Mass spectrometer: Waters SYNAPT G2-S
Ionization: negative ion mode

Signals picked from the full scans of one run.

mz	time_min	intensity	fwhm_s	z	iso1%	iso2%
449.091	9.14	4.4e2	6	-	-	-
453.268	9.15	4.2e3	4	-	-	-
566.286	9.15	4.2e3	7	1	31	-
603.214	9.15	2.5e3	4	-	-	-
599.270	9.15	2.1e3	6	1	27	-
528.270	9.15	1.2e3	7	-	-	-
737.492	9.15	9.9e2	20	-	-	-
515.286	9.15	8.4e2	22	-	-	-
363.165	9.15	6.5e2	15	-	-	-
541.255	9.15	5.9e2	14	-	-	-
523.247	9.15	5.4e2	5	-	-	-
377.196	9.18	4.4e3	5	1	21	-
391.284	9.18	2.7e3	6	-	-	-
951.574	9.18	2.1e3	22	-	-	-
338.242	9.18	1.2e3	4	-	-	-
848.379	9.18	1.0e3	4	-	-	-
518.286	9.18	9.5e2	12	-	-	-
521.287	9.18	8.3e2	6	2	62	-
331.190	9.18	5.6e2	44	-	-	-
554.286	9.18	5.2e2	9	-	-	-
638.178	9.20	2.8e3	3	-	-	-
798.433	9.20	2.6e3	3	-	-	-
711.203	9.20	2.6e3	12	1	41	-
482.238	9.20	2.2e3	12	-	-	-
570.319	9.20	2.0e3	13	1	43	-
323.168	9.20	1.2e3	26	-	-	-
868.439	9.20	9.8e2	7	1	82	-
686.327	9.20	9.1e2	10	-	-	-
866.420	9.20	6.6e2	13	-	-	-
890.417	9.20	6.0e2	5	-	-	-
486.161	9.20	5.0e2	7	-	-	-
567.285	9.20	4.9e2	5	-	-	-
671.211	9.22	3.7e3	11	1	40	-
389.196	9.22	1.1e3	5	-	-	-
454.223	9.22	8.2e2	8	-	-	-
899.488	9.22	6.9e2	11	-	-	-
269.212	9.22	6.2e2	8	-	-	-
532.145	9.22	5.5e2	5	-	-	-
306.217	9.22	5.0e2	36	-	-	-
1162.541	9.22	4.5e2	4	-	-	-
